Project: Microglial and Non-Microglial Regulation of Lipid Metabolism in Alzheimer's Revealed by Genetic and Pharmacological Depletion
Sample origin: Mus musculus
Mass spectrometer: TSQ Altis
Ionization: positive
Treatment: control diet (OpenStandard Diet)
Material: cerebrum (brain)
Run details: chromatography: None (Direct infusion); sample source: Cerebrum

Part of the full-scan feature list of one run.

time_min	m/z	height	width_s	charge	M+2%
6.51	654.1	7.5e4	9	-	-
6.52	627.3	1.2e5	14	-	-
6.52	980.4	9.4e4	22	-	-
6.52	831.0	9.4e4	4	-	-
6.52	977.2	8.6e4	8	-	-
6.52	862.8	8.6e4	8	-	-
6.52	976.2	8.2e4	9	-	-
6.52	642.6	7.8e4	9	-	-
6.52	976.7	7.8e4	10	-	-
6.52	916.2	7.0e4	10	-	-
6.52	973.9	6.9e4	10	-	-
6.52	975.5	6.3e4	10	-	-
6.53	857.0	7.5e4	8	-	-
6.53	980.7	6.5e4	6	-	-
6.55	991.7	1.3e5	4	-	-
6.55	990.8	1.3e5	6	-	-
6.55	989.0	1.2e5	7	-	-
6.55	718.4	1.1e5	23	-	-
6.55	711.9	9.7e4	14	-	-
6.55	657.8	8.7e4	4	-	-
6.55	952.0	8.2e4	8	-	-
6.55	728.3	7.2e4	7	-	-
6.56	904.0	1.2e5	6	1	-
6.56	677.1	1.2e5	6	-	-
6.56	911.8	1.2e5	5	-	-
6.56	907.3	1.1e5	6	1	-
6.56	906.2	1.1e5	7	-	-
6.56	971.6	9.2e4	8	-	-
6.56	845.2	8.4e4	7	-	-
6.56	997.7	7.8e4	21	-	-
6.56	674.8	6.9e4	5	-	-
6.56	970.1	4.2e4	9	-	-
6.57	921.6	8.3e4	6	-	-
6.57	667.3	8.2e4	6	-	-
6.57	909.0	6.2e4	10	-	-
6.57	998.3	4.5e4	9	-	-
6.59	873.3	1.3e5	4	-	-
6.59	601.2	1.2e5	9	-	-
6.59	871.5	1.2e5	10	-	-
6.59	657.0	1.1e5	14	-	-
6.59	881.5	1.0e5	20	-	-
6.59	602.0	9.7e4	6	-	-
6.59	992.7	9.2e4	19	-	-
6.59	862.2	5.2e4	8	-	-
6.60	968.9	1.1e5	21	-	-
6.60	964.3	1.1e5	8	-	-
6.60	971.3	8.0e4	3	-	-
6.60	606.8	5.5e4	8	-	-
6.61	919.6	1.2e5	8	-	-
6.61	920.2	1.0e5	7	-	-
6.61	990.2	9.9e4	10	-	-
6.61	921.3	9.8e4	7	-	-
6.61	856.1	8.9e4	6	-	-
6.61	866.2	6.7e4	4	-	-
6.63	628.2	9.6e4	8	-	-
6.63	928.4	5.4e4	6	-	-
6.63	951.5	4.3e4	5	-	-
6.64	981.6	1.3e5	6	-	-
6.64	981.0	1.1e5	6	-	-
6.64	626.4	9.7e4	11	-	-
6.64	924.8	9.6e4	3	-	-
6.64	684.3	7.5e4	6	-	-
6.64	993.8	6.0e4	8	-	-
6.65	634.4	1.3e5	10	-	-
6.65	845.6	1.2e5	6	-	-
6.65	945.4	1.2e5	7	-	-
6.65	902.3	1.0e5	14	-	-
6.65	643.9	8.4e4	6	-	-
6.65	989.7	8.0e4	8	-	-
6.67	611.6	1.2e5	12	-	-
6.67	958.6	1.2e5	6	1	-
6.67	629.8	1.1e5	9	-	-
6.67	633.0	8.7e4	11	-	-
6.68	675.9	1.3e5	18	-	-
6.68	864.6	1.3e5	5	-	-
6.68	808.9	1.1e5	7	-	-
6.68	941.7	1.1e5	14	-	-
6.68	949.4	1.0e5	15	-	-
6.69	624.2	1.3e5	4	-	-
6.69	927.3	1.3e5	9	-	-
6.69	713.2	1.3e5	22	-	-
6.69	925.1	1.2e5	4	-	-
6.69	736.7	1.2e5	5	-	-
6.69	613.1	1.1e5	5	-	-
6.69	707.1	9.6e4	6	-	-
6.69	953.6	9.6e4	10	-	-
6.69	879.8	9.2e4	7	-	-
6.69	667.6	7.9e4	6	-	-
6.69	890.1	7.8e4	9	-	-
6.69	860.3	7.2e4	10	-	-
6.69	934.4	6.9e4	14	-	-
6.69	970.9	5.7e4	4	-	-
6.71	900.8	1.3e5	5	-	-
6.71	896.2	1.2e5	4	-	-
6.71	604.4	1.1e5	14	-	-
6.71	912.2	1.1e5	10	-	-
6.71	955.7	1.1e5	4	-	-
6.71	957.8	1.1e5	5	-	-
6.71	891.2	1.1e5	7	-	-
6.71	876.9	1.0e5	5	-	-
6.71	655.8	9.4e4	8	-	-
6.71	673.7	9.3e4	7	-	-
6.71	966.5	8.4e4	7	-	-
6.71	946.9	7.6e4	10	-	-
6.71	935.9	7.5e4	14	-	-
6.71	968.3	7.3e4	10	-	-
6.71	640.5	7.3e4	6	-	-
6.71	678.0	6.2e4	10	-	-
6.71	976.4	5.6e4	14	-	-
6.72	894.5	1.2e5	6	-	-
6.72	936.5	1.1e5	13	-	-
6.72	731.0	1.0e5	13	-	-
6.72	871.8	1.0e5	12	-	-
6.72	928.9	9.8e4	9	-	-
6.72	666.6	9.3e4	6	-	-
6.72	951.2	8.8e4	3	-	-
6.72	948.1	8.6e4	5	-	-
6.73	903.6	1.3e5	7	-	-
6.73	657.1	1.2e5	5	-	-
6.73	690.4	1.1e5	5	-	-
6.73	650.2	1.1e5	10	-	-
6.73	909.6	1.1e5	7	-	-
6.73	933.6	9.7e4	6	-	-
6.73	930.6	9.6e4	16	1	-
6.73	993.4	8.8e4	15	-	-
6.73	929.4	8.8e4	10	-	-
6.73	893.3	7.3e4	10	-	-
6.75	613.9	1.0e5	10	-	-
6.75	880.9	9.4e4	11	-	-
6.76	985.2	8.6e4	3	-	-
6.76	988.1	7.3e4	14	-	-
6.76	677.1	7.3e4	6	-	-
6.76	875.4	7.0e4	4	-	-
6.76	999.4	5.9e4	7	-	-
6.76	869.2	3.8e4	8	-	-
6.77	908.1	1.3e5	6	1	-
6.77	729.4	1.3e5	5	-	-
6.77	872.9	1.2e5	7	-	-
6.77	717.2	1.1e5	20	-	-
6.77	654.8	1.1e5	12	-	-
6.77	879.5	9.0e4	10	-	-
6.77	978.9	7.5e4	11	-	-
6.77	950.8	6.3e4	13	-	-
6.79	621.3	1.3e5	10	-	-
6.79	704.9	1.2e5	10	-	-
6.79	924.3	8.2e4	10	-	-
6.79	983.7	7.8e4	9	-	-
6.79	995.5	7.3e4	8	-	-
6.80	704.1	1.2e5	6	-	-
6.81	888.6	1.1e5	6	-	-
6.81	858.0	1.1e5	14	1	-
6.81	965.6	1.0e5	10	-	-
6.81	703.1	9.4e4	5	-	-
6.81	662.7	8.8e4	14	-	-
6.81	638.2	7.5e4	6	-	-
6.83	886.1	1.2e5	13	-	-
6.83	640.2	1.2e5	8	-	-
6.83	607.0	6.4e4	6	-	-
6.83	609.7	4.2e4	6	-	-
6.84	652.5	1.3e5	9	-	-
6.84	661.0	1.2e5	10	-	-
6.84	985.7	1.2e5	7	-	-
6.84	974.6	8.3e4	13	-	-
6.84	835.3	7.3e4	6	-	-
6.84	678.7	6.2e4	16	-	-
6.84	984.7	6.1e4	6	-	-
6.85	946.4	1.1e5	5	1	-
6.85	612.9	8.7e4	6	-	-
6.85	626.0	8.4e4	11	-	-
6.85	857.1	7.6e4	5	-	-
6.85	958.9	6.7e4	7	-	-
6.85	988.7	6.1e4	6	-	-
6.87	716.4	1.3e5	10	-	-
6.87	895.7	1.3e5	6	-	-
6.87	809.9	1.3e5	3	-	-
6.87	871.6	1.2e5	2	-	-
6.88	687.1	1.1e5	7	-	-
6.88	920.1	9.8e4	11	-	-
6.88	636.1	9.0e4	6	-	-
6.88	686.1	9.0e4	11	-	-
6.88	717.9	8.2e4	9	-	-
6.88	664.6	6.8e4	12	-	-
6.89	859.2	1.1e5	5	-	-
6.89	702.3	1.1e5	2	-	-
6.89	652.1	9.8e4	7	-	-
6.89	960.8	8.8e4	23	-	-
6.89	928.1	8.5e4	6	-	-
6.89	927.6	8.2e4	9	-	-
6.89	959.3	7.2e4	9	-	-
6.89	987.8	5.9e4	5	-	-
6.89	907.1	4.8e4	6	-	-
6.91	821.0	1.3e5	6	-	-
6.91	924.9	1.3e5	4	-	-
6.91	978.4	1.1e5	4	-	-
6.91	618.9	1.1e5	17	-	-
6.91	610.7	1.0e5	4	-	-
6.91	620.6	9.7e4	6	-	-
6.92	751.9	1.3e5	8	-	-
6.92	859.7	1.0e5	7	-	-
6.92	943.3	8.3e4	16	-	-
6.92	893.2	5.9e4	10	-	-
6.93	604.9	1.1e5	18	-	-
6.93	975.4	9.0e4	10	-	-
6.93	989.5	6.7e4	8	-	-
6.95	957.7	1.2e5	8	-	-
6.95	634.4	1.0e5	2	-	-
6.95	953.6	9.7e4	5	-	-
6.96	635.3	1.3e5	4	-	-
6.96	965.8	1.1e5	6	-	-
